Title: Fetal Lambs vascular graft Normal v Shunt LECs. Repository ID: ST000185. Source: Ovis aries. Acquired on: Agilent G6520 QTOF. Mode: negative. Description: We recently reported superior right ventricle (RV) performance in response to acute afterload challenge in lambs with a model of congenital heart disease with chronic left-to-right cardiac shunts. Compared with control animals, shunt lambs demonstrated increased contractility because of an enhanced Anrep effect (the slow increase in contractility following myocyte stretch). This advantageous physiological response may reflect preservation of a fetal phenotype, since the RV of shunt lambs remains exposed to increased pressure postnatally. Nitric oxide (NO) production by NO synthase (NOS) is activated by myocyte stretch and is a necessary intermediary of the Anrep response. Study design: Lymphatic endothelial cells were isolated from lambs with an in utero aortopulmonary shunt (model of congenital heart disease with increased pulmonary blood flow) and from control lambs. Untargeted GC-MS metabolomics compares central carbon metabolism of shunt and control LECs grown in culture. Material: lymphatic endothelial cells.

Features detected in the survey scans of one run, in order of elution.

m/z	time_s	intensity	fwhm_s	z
176.987	300	1.3e3	5	-
1008.036	300	1.1e3	8	-
484.939	300	9.3e2	7	-
174.960	300	7.9e2	11	-
200.171	300	7.9e2	11	-
482.944	300	7.7e2	8	-
196.876	301	1.1e3	41	-
202.031	301	8.1e2	29	-
380.974	301	7.8e2	19	-
424.836	302	1.3e3	9	-
908.051	302	1.1e3	73	-
235.180	302	1.0e3	31	-
241.971	302	1.0e3	60	-
315.229	302	9.0e2	24	-
258.916	302	8.1e2	9	-
180.861	302	7.6e2	48	-
361.011	303	1.1e3	22	-
323.011	303	1.0e3	24	-
396.218	303	9.9e2	76	-
330.979	303	7.8e2	18	-
121.031	304	1.6e3	36	-
1016.999	304	8.2e2	22	-
220.923	304	8.1e2	8	-
180.996	306	1.1e3	10	-
293.183	306	1.1e3	8	-
165.003	306	9.3e2	23	-
394.845	307	8.2e2	68	-
412.831	308	1.4e3	36	-
176.930	308	1.2e3	33	-
440.849	308	8.9e2	16	-
985.009	308	8.9e2	17	-
361.008	308	8.9e2	10	-
422.844	309	1.2e3	59	-
200.173	309	1.1e3	25	-
235.179	309	1.1e3	31	-
342.959	309	9.9e2	36	-
253.023	309	8.4e2	33	-
134.974	310	8.0e2	35	-
138.942	311	1.2e3	72	-
208.071	311	1.1e3	19	-
1008.027	311	9.9e2	64	-
186.965	311	8.8e2	22	-
395.190	311	8.4e2	11	-
365.015	311	8.0e2	13	-
410.854	312	1.5e3	13	-
280.983	312	1.2e3	6	-
230.984	313	1.1e3	11	-
249.973	313	1.1e3	8	-
414.824	314	9.4e2	14	-
194.984	314	9.4e2	26	-
361.013	316	9.0e2	8	-
220.926	316	8.0e2	28	-
1161.970	316	8.0e2	123	-
171.101	317	1.1e3	14	-
269.242	317	9.4e2	9	-
156.956	318	1.1e3	10	-
176.989	318	9.3e2	9	-
264.927	318	7.7e2	25	-
426.837	318	7.7e2	5	-
203.019	319	1.4e3	5	-
414.818	319	1.2e3	33	-
436.861	319	1.1e3	23	-
280.988	319	1.1e3	6	-
208.071	320	1.2e3	6	-
183.003	320	9.1e2	21	-
252.904	321	1.2e3	9	-
158.917	321	1.1e3	8	-
317.211	321	8.0e2	27	-
180.995	323	1.2e3	18	-
280.984	323	1.1e3	5	-
406.864	323	1.1e3	33	-
363.007	323	8.2e2	63	-
410.846	324	1.4e3	11	-
129.091	324	1.1e3	79	-
1032.987	324	8.3e2	29	-
277.190	326	1.5e3	8	-
706.994	326	1.5e3	181	-
222.025	326	9.4e2	25	-
434.878	326	8.2e2	9	-
396.840	326	7.9e2	7	-
180.992	327	1.2e3	8	-
416.815	327	9.4e2	16	-
285.100	327	9.0e2	11	-
297.245	327	8.4e2	9	-
218.932	327	8.0e2	12	-
230.987	328	1.1e3	20	-
158.922	328	7.7e2	12	-
138.869	329	1.1e3	21	-
414.818	329	1.0e3	7	-
434.869	329	9.6e2	26	-
445.184	329	8.8e2	9	-
365.020	329	8.1e2	28	-
286.975	330	9.1e2	22	-
255.023	330	8.7e2	5	-
440.857	330	8.2e2	17	-
189.001	330	8.0e2	16	-
262.929	331	8.7e2	51	-
311.175	333	1.5e3	10	-
136.871	333	1.3e3	181	-
486.933	333	7.8e2	28	-
394.840	333	7.6e2	12	-
780.027	334	1.1e3	100	-
252.902	335	1.4e3	69	-
424.837	335	1.4e3	73	-
295.234	335	8.4e2	6	-
330.976	335	7.7e2	9	-
196.880	337	1.0e3	8	-
994.038	337	9.2e2	16	-
269.245	337	8.4e2	22	-
280.985	338	1.2e3	13	-
172.828	338	9.6e2	13	-
420.856	338	8.1e2	8	-
388.817	338	8.0e2	95	-
192.882	339	1.6e3	37	-
186.966	339	1.1e3	17	-
201.115	339	1.1e3	20	-
156.957	339	9.7e2	9	-
138.944	340	8.3e2	12	-
330.983	340	7.9e2	7	-
319.230	341	1.4e3	67	-
285.096	341	1.3e3	14	-
216.922	341	1.2e3	10	-
176.986	341	9.4e2	6	-
184.962	341	9.4e2	22	-
402.975	341	8.5e2	42	-
434.874	341	8.4e2	8	-
121.033	342	1.3e3	16	-
291.200	342	1.3e3	21	-
881.023	343	1.4e3	98	-
414.815	343	1.1e3	15	-
180.994	343	1.0e3	21	-
158.920	343	9.2e2	61	-
218.924	343	8.2e2	4	-
216.924	344	1.3e3	65	-
544.965	344	9.7e2	64	-
291.198	345	1.4e3	29	1
276.946	345	1.4e3	33	-
249.977	345	1.3e3	14	-
187.007	345	1.3e3	10	-
319.227	345	1.1e3	9	-
410.851	346	1.2e3	7	-
235.180	346	9.6e2	5	-
293.180	347	1.6e3	12	-
416.807	347	1.1e3	57	-
440.853	347	8.2e2	25	-
470.891	348	8.3e2	14	-
1036.080	348	7.8e2	12	-
280.238	349	1.1e3	8	-
180.862	349	8.3e2	70	-
410.846	351	1.3e3	5	-
295.225	351	1.1e3	7	-
184.960	351	1.1e3	16	-
285.099	351	9.3e2	8	-
194.985	351	8.2e2	26	-
313.183	352	1.5e3	16	-
706.992	352	1.5e3	47	-
438.855	352	1.3e3	91	-
414.813	352	1.2e3	6	-
365.017	352	1.0e3	38	-
445.198	352	1.0e3	15	-
339.198	352	9.5e2	21	-
176.984	352	9.2e2	5	-
176.929	352	8.9e2	24	-
1032.979	352	8.1e2	41	-
414.822	353	1.1e3	14	-
1176.235	353	1.0e3	136	-
253.024	353	7.9e2	20	-
196.875	354	1.2e3	17	-
984.986	355	8.6e2	10	-
408.859	356	1.5e3	83	-
278.946	356	1.3e3	28	-
203.018	356	1.2e3	9	-
412.837	356	1.1e3	9	-
213.183	356	8.3e2	23	-
968.990	356	8.1e2	8	-
352.853	356	8.0e2	7	-
138.019	357	1.3e3	46	-
303.988	357	7.9e2	24	-
436.860	358	1.1e3	47	-
323.007	358	1.1e3	9	-
202.030	358	1.0e3	30	-
396.842	359	8.9e2	30	-
394.845	359	8.8e2	29	-
276.949	360	1.3e3	15	-
402.974	360	7.8e2	23	-
243.967	362	1.4e3	61	-
414.815	362	1.3e3	11	-
807.988	362	1.1e3	23	-
299.199	362	9.0e2	13	-
410.853	363	1.4e3	16	-
180.999	363	1.0e3	19	-
174.956	364	1.0e3	34	-
218.925	364	8.9e2	10	-
498.878	364	8.2e2	12	-
313.183	365	1.5e3	17	-
130.992	365	1.3e3	101	-
470.881	365	1.0e3	7	-
780.026	365	8.7e2	32	-
286.969	365	8.5e2	10	-
396.836	365	8.2e2	25	-
276.946	366	1.3e3	27	-
263.994	366	1.0e3	11	-
339.201	366	8.8e2	32	-
342.958	366	8.8e2	24	-
247.057	367	1.5e3	80	-
249.974	367	1.2e3	16	-
293.189	367	1.0e3	9	-
232.924	370	1.4e3	61	-
247.055	371	1.5e3	8	-
203.020	371	1.5e3	10	-
285.099	371	1.3e3	31	-
256.899	372	1.4e3	103	-
422.847	372	1.1e3	12	-
295.231	372	8.1e2	10	-
280.236	373	1.4e3	32	-
196.876	373	1.3e3	8	-
908.053	373	1.3e3	98	-
414.826	373	9.9e2	7	-
807.985	373	9.7e2	9	-
165.000	374	1.1e3	21	-
222.022	374	8.0e2	6	-
416.812	375	8.3e2	5	-
176.985	376	1.1e3	25	-
434.882	377	9.4e2	13	-
271.169	377	8.2e2	32	-
305.217	378	1.5e3	53	-
410.853	378	1.5e3	31	-
185.155	378	8.7e2	13	-
255.026	378	7.9e2	22	-
156.952	379	1.1e3	53	-
192.883	380	1.5e3	28	-
280.984	380	1.1e3	9	-
156.954	380	9.8e2	22	-
161.004	380	8.5e2	49	-
194.879	381	1.4e3	13	-
323.011	381	1.3e3	20	-
262.932	381	1.0e3	10	-
544.960	381	9.4e2	14	-
420.865	381	8.2e2	9	-
194.989	382	8.4e2	13	-
230.985	383	1.0e3	19	-
155.949	383	8.7e2	12	-
276.949	384	1.4e3	18	-
445.184	384	9.4e2	6	-
416.807	384	9.2e2	6	-
263.991	384	7.8e2	5	-
293.190	385	9.6e2	14	-
434.874	385	8.5e2	7	-
396.839	385	7.6e2	12	-
304.988	386	1.5e3	87	-
297.242	386	9.6e2	22	-
414.818	387	9.5e2	10	-
402.976	387	8.1e2	20	-
780.021	387	7.6e2	10	-
249.150	388	1.3e3	44	-
253.022	388	8.5e2	7	-
168.835	389	9.7e2	141	-
257.155	389	9.4e2	22	-
226.954	389	9.1e2	30	-
203.018	390	1.5e3	36	-
243.967	390	1.4e3	42	-
249.975	390	1.2e3	35	-
176.931	390	9.7e2	16	-
138.021	390	8.4e2	20	-
202.029	391	9.2e2	15	-
180.998	391	8.6e2	6	-
247.058	392	1.4e3	22	-
361.010	392	8.2e2	14	-
196.876	393	1.3e3	13	-
807.990	393	1.2e3	77	-
352.850	394	9.0e2	14	-
174.955	394	8.4e2	22	-
222.027	395	9.2e2	11	-
398.830	395	7.9e2	12	-
208.070	396	1.5e3	75	-
780.026	396	9.2e2	57	-
544.967	397	9.7e2	13	-
468.899	397	7.7e2	10	-
176.986	398	9.9e2	7	-
280.236	399	1.4e3	44	-
182.962	399	1.3e3	8	-
408.861	399	1.3e3	37	-
339.201	399	1.1e3	35	-
293.189	399	1.0e3	19	-
241.971	399	8.4e2	8	-
278.944	401	1.4e3	53	-
230.986	402	1.1e3	41	-
173.958	402	1.1e3	37	-
883.003	403	1.2e3	11	-
406.863	403	9.8e2	52	-
544.960	403	7.6e2	5	-
402.981	404	8.0e2	8	-
180.996	405	1.1e3	12	-
250.145	405	8.0e2	61	-
434.874	406	1.0e3	6	-
250.016	406	9.5e2	10	-
134.973	406	8.7e2	32	-
606.003	407	1.4e3	11	-
323.013	407	1.2e3	25	-
208.073	407	1.1e3	11	-
185.153	407	9.2e2	17	-
253.026	407	8.1e2	9	-
295.232	407	7.9e2	18	-
134.875	408	1.1e3	57	-
121.035	409	1.4e3	10	-
256.898	409	1.3e3	45	-
138.019	409	1.1e3	112	-
196.881	409	9.2e2	5	-
344.967	409	8.3e2	6	-
249.973	410	1.1e3	17	-
440.852	410	1.0e3	50	-
297.152	410	8.5e2	66	-
445.197	411	1.2e3	12	-
164.999	411	1.1e3	5	-
134.974	411	1.1e3	82	-
365.019	411	8.6e2	19	-
262.930	411	8.0e2	17	-
470.892	411	8.0e2	15	-
176.983	412	1.1e3	25	-
1008.034	412	9.3e2	12	-
138.869	413	1.0e3	30	-
249.151	413	9.3e2	17	-
486.940	413	7.7e2	19	-
186.965	414	1.1e3	41	-
173.960	414	9.6e2	18	-
335.221	414	9.2e2	29	-
180.862	416	9.4e2	22	-
257.156	417	1.0e3	13	-
406.867	417	8.9e2	10	-
276.948	418	1.4e3	22	-
445.186	418	1.2e3	18	-
295.226	418	9.0e2	28	-
1006.027	418	8.4e2	26	-
192.882	419	1.6e3	59	-
361.008	419	1.1e3	30	-
436.861	420	1.4e3	118	-
171.102	420	1.0e3	16	-
422.845	420	9.5e2	11	-
1042.031	420	8.3e2	92	-
330.983	420	7.9e2	23	-
209.005	421	8.8e2	38	-
194.986	421	8.4e2	13	-
482.941	421	8.1e2	20	-
278.945	422	1.5e3	76	-
158.918	422	1.1e3	24	-
158.126	422	9.7e2	66	-
402.975	422	8.7e2	27	-
185.153	423	1.2e3	16	-
196.876	424	1.5e3	78	-
438.852	424	1.1e3	13	-
223.023	424	9.3e2	16	-
319.230	425	1.5e3	116	-
295.231	425	9.5e2	17	-
544.964	425	9.0e2	30	-
220.921	425	8.9e2	15	-
276.950	428	1.3e3	9	-
412.837	429	1.3e3	43	-
293.185	429	1.2e3	11	-
250.020	429	9.7e2	18	-
473.240	429	8.3e2	10	-
468.903	429	7.9e2	18	3
351.228	429	7.6e2	27	-
243.968	430	1.3e3	127	-
361.009	430	1.3e3	48	-
174.955	430	9.5e2	20	-
173.956	430	9.3e2	6	-
241.969	430	8.8e2	9	-
727.995	430	8.5e2	36	-
160.914	430	8.4e2	10	-
380.975	430	8.1e2	7	-
500.875	430	8.1e2	19	-
462.893	430	7.9e2	5	-
262.930	430	7.7e2	22	-
1016.988	431	1.2e3	188	-
230.988	431	1.1e3	22	-
249.979	431	9.2e2	7	-
253.025	431	9.0e2	21	-
189.001	431	8.5e2	21	-
691.983	432	1.1e3	15	-
422.843	432	1.1e3	12	-
156.956	432	1.0e3	10	-
691.974	433	1.1e3	22	-
256.902	433	1.1e3	9	-
209.005	433	9.2e2	15	-
220.924	434	1.0e3	9	-
855.982	434	9.3e2	11	-
482.944	434	8.2e2	11	-
213.177	434	7.9e2	6	-
228.942	434	7.7e2	15	-
908.051	435	9.9e2	43	-
498.878	435	8.9e2	47	-
161.002	436	1.1e3	45	-
446.889	436	8.3e2	13	-
470.892	436	8.1e2	9	-
121.032	437	1.4e3	41	-
138.942	438	1.2e3	87	-
416.805	438	9.5e2	13	-
143.019	438	8.2e2	17	-
198.967	438	7.8e2	17	-
160.916	439	8.5e2	11	-
